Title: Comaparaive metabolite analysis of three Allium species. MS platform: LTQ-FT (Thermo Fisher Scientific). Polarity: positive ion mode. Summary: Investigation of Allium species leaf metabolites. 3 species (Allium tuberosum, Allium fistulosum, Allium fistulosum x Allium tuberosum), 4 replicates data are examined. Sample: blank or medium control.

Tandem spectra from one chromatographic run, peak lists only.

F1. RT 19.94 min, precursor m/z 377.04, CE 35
308.03 (44), 309.06 (100), 361.04 (7)

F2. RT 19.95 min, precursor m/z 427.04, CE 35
278.08 (9), 279.12 (4), 381.06 (3), 383.09 (4), 383.90 (2), 395.05 (7), 396.04 (3), 409.09 (4), 410.41 (11), 411.06 (100), 412.09 (21), 427.30 (3)

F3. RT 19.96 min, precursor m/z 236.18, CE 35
86.15 (65), 87.21 (36), 151.10 (11), 166.04 (100), 221.11 (4)

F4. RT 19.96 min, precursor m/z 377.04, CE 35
308.03 (43), 308.97 (100)

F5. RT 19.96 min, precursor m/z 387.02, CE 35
337.96 (4), 339.00 (14), 339.92 (12), 349.99 (24), 350.98 (69), 352.40 (5), 353.01 (29), 354.00 (74), 355.03 (23), 355.97 (39), 356.89 (3), 367.79 (25), 368.78 (55), 370.87 (56), 371.86 (100), 372.66 (3), 373.65 (4)

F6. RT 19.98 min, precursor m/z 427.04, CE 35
278.18 (10), 366.43 (3), 380.97 (2), 383.10 (2), 395.07 (5), 396.10 (3), 408.37 (3), 409.25 (4), 410.96 (100), 412.02 (30), 413.18 (2), 427.25 (3)

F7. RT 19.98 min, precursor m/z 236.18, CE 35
86.12 (54), 87.14 (31), 151.05 (9), 166.17 (100), 221.09 (4)

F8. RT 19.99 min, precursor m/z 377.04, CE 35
308.01 (29), 309.08 (100), 361.04 (4)

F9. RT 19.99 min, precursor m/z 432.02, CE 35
386.25 (3), 396.38 (3), 399.00 (71), 400.01 (29), 413.07 (42), 414.26 (40), 415.07 (100), 416.00 (55), 417.02 (2)

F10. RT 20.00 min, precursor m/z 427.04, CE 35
278.08 (9), 366.22 (2), 380.85 (3), 382.98 (3), 394.91 (7), 395.91 (3), 409.21 (3), 410.97 (100), 412.05 (29)

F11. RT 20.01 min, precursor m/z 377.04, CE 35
308.01 (29), 308.99 (100), 360.91 (3)

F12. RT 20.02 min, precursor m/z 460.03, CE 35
412.99 (5), 427.02 (8), 428.94 (21), 441.91 (100), 443.94 (15), 445.01 (3)

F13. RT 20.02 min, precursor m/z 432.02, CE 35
394.30 (2), 396.14 (4), 399.01 (55), 400.00 (28), 413.11 (41), 414.32 (28), 415.12 (100), 416.00 (44), 417.12 (2), 423.07 (3)

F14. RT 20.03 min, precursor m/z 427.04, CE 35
278.14 (8), 395.02 (4), 396.23 (4), 409.12 (3), 410.95 (100), 412.04 (27)

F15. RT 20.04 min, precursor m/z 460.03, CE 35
412.97 (4), 427.00 (9), 428.97 (22), 441.87 (100), 443.92 (15), 444.97 (2)

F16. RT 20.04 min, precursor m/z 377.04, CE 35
308.01 (37), 309.00 (100), 361.00 (5)

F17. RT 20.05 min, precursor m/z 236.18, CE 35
86.10 (58), 87.11 (33), 151.13 (9), 166.09 (100), 221.16 (3)

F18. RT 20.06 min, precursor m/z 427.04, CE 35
278.09 (10), 354.06 (2), 380.95 (6), 383.00 (4), 394.89 (5), 396.09 (4), 408.62 (2), 409.43 (3), 410.97 (100), 412.01 (39)

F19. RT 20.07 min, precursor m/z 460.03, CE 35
412.97 (5), 426.98 (9), 428.96 (22), 441.89 (100), 443.95 (16), 444.96 (2)

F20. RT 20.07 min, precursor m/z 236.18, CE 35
86.13 (56), 87.11 (28), 151.14 (8), 166.10 (100), 221.16 (3)

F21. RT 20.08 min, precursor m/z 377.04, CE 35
307.91 (35), 309.00 (100), 361.08 (3)

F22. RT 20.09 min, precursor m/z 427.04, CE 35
278.15 (12), 381.05 (4), 383.08 (3), 385.19 (2), 394.91 (6), 396.02 (2), 398.82 (2), 408.43 (2), 409.29 (5), 410.37 (9), 411.05 (100), 412.02 (37)

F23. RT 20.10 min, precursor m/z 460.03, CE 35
413.04 (5), 426.99 (8), 428.94 (20), 441.93 (100), 443.94 (16), 444.96 (3)

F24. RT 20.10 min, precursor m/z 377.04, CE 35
307.96 (29), 309.07 (100), 360.92 (3)

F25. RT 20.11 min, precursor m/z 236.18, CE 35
86.09 (61), 87.09 (31), 151.17 (8), 166.19 (100), 221.11 (3)

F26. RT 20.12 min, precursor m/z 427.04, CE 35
278.06 (13), 278.95 (3), 382.38 (2), 383.49 (3), 395.01 (7), 396.04 (6), 398.79 (3), 409.05 (3), 410.93 (100), 412.08 (41)

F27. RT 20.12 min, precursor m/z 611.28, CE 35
174.14 (2), 195.09 (13), 196.11 (5), 224.22 (2), 236.22 (6), 237.27 (4), 365.29 (6), 366.25 (11), 367.25 (5), 368.23 (6), 369.30 (10), 397.25 (44), 398.29 (100), 399.34 (16), 435.56 (3), 436.28 (7), 437.21 (11), 448.22 (47), 449.22 (93), 450.20 (16), 578.25 (30), 579.23 (7), 592.40 (3), 593.28 (4)

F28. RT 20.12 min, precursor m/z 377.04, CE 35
307.92 (33), 309.02 (100), 361.07 (3)

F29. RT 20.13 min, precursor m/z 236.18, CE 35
86.11 (59), 87.15 (34), 151.07 (9), 166.07 (100), 221.10 (3)

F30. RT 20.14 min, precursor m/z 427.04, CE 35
278.09 (17), 279.02 (4), 352.18 (3), 355.19 (2), 366.14 (3), 368.09 (4), 382.80 (6), 383.87 (3), 386.08 (2), 395.00 (8), 396.12 (5), 409.10 (8), 410.35 (7), 411.03 (100), 412.08 (40), 426.73 (3)

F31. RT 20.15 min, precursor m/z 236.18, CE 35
86.09 (60), 87.20 (33), 151.13 (8), 166.13 (100), 221.23 (4)

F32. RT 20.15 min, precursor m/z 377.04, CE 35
308.00 (30), 309.07 (100)

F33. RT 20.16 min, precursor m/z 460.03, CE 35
412.97 (4), 426.98 (9), 428.91 (21), 441.91 (100), 443.96 (17), 444.98 (3)

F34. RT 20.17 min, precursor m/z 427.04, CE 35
278.11 (18), 279.15 (4), 338.10 (2), 366.13 (2), 366.99 (2), 380.56 (3), 381.91 (2), 388.60 (3), 394.90 (7), 396.05 (6), 397.03 (2), 409.07 (8), 410.29 (11), 411.02 (100), 411.98 (39), 417.19 (3)

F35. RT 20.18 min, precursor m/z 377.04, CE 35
308.00 (30), 309.00 (100), 361.13 (4)

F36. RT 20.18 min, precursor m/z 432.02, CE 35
343.01 (3), 384.73 (3), 388.20 (2), 396.24 (3), 399.00 (48), 400.09 (36), 413.11 (39), 414.25 (27), 415.03 (100), 416.05 (43), 417.03 (3)

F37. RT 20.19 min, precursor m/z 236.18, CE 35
86.10 (58), 87.13 (30), 151.15 (9), 166.12 (100), 221.26 (3)

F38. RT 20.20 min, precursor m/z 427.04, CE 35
278.11 (12), 279.28 (3), 381.02 (2), 382.49 (3), 383.20 (4), 395.11 (5), 409.33 (3), 410.94 (100), 412.03 (28)

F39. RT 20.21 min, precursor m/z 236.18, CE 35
86.14 (58), 87.17 (34), 151.05 (8), 166.12 (100), 221.12 (4)

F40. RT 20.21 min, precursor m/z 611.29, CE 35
195.13 (12), 196.23 (5), 236.15 (8), 237.27 (4), 365.17 (7), 366.23 (10), 368.22 (5), 369.25 (7), 397.24 (41), 398.21 (100), 399.23 (15), 435.29 (2), 436.15 (6), 437.17 (13), 438.20 (3), 448.19 (43), 449.22 (90), 450.29 (17), 561.34 (2), 578.35 (28), 579.44 (8), 592.25 (3), 593.23 (5)

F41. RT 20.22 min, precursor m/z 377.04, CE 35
307.91 (30), 308.96 (100)

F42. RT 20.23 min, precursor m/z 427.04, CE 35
278.11 (9), 279.20 (4), 337.97 (3), 340.17 (2), 355.02 (2), 366.12 (2), 367.95 (2), 380.39 (3), 382.85 (5), 384.20 (3), 395.12 (5), 396.08 (3), 408.88 (9), 409.77 (5), 410.93 (100), 412.00 (33)

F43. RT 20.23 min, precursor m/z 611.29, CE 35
174.10 (3), 195.10 (14), 196.19 (6), 236.15 (6), 237.30 (5), 365.23 (7), 366.21 (15), 367.24 (5), 368.24 (5), 369.20 (10), 370.17 (2), 381.30 (2), 397.21 (47), 398.21 (97), 399.26 (21), 434.31 (2), 435.21 (3), 436.21 (8), 437.19 (13), 438.26 (2), 448.26 (53), 449.21 (100), 450.19 (25), 578.27 (31), 579.28 (9), 592.38 (4), 593.24 (4)

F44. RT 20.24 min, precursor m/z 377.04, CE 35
307.97 (33), 309.05 (100), 361.15 (3)

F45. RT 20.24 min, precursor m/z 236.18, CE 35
86.10 (56), 87.18 (35), 151.13 (10), 166.10 (100), 221.12 (3)

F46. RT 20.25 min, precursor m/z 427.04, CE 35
278.18 (13), 279.03 (2), 339.00 (2), 366.04 (2), 367.90 (3), 380.92 (5), 382.55 (4), 385.39 (3), 395.01 (5), 395.99 (6), 397.25 (2), 403.28 (2), 409.45 (5), 410.96 (100), 412.06 (30), 414.62 (2)

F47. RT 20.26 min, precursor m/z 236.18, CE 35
86.11 (55), 87.13 (31), 151.15 (7), 166.12 (100), 221.12 (5)

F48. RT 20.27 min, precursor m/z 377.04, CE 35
307.96 (32), 308.99 (100)

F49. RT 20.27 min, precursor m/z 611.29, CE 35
174.20 (2), 195.10 (13), 196.17 (6), 225.15 (2), 236.20 (6), 237.26 (4), 337.15 (3), 338.16 (2), 365.23 (5), 366.25 (13), 367.31 (3), 368.26 (6), 369.21 (11), 397.26 (45), 398.27 (96), 399.29 (16), 414.30 (3), 435.30 (3), 436.17 (6), 437.14 (14), 448.17 (47), 449.22 (100), 450.23 (23), 578.21 (30), 579.18 (10), 592.28 (3), 593.30 (6)

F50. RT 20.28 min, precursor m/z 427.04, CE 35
278.08 (12), 279.05 (2), 382.84 (3), 395.13 (6), 396.04 (3), 408.98 (3), 410.96 (100), 412.06 (19), 418.65 (2)

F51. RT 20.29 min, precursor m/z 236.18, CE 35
86.09 (58), 87.18 (34), 151.15 (8), 166.07 (100), 221.07 (4)
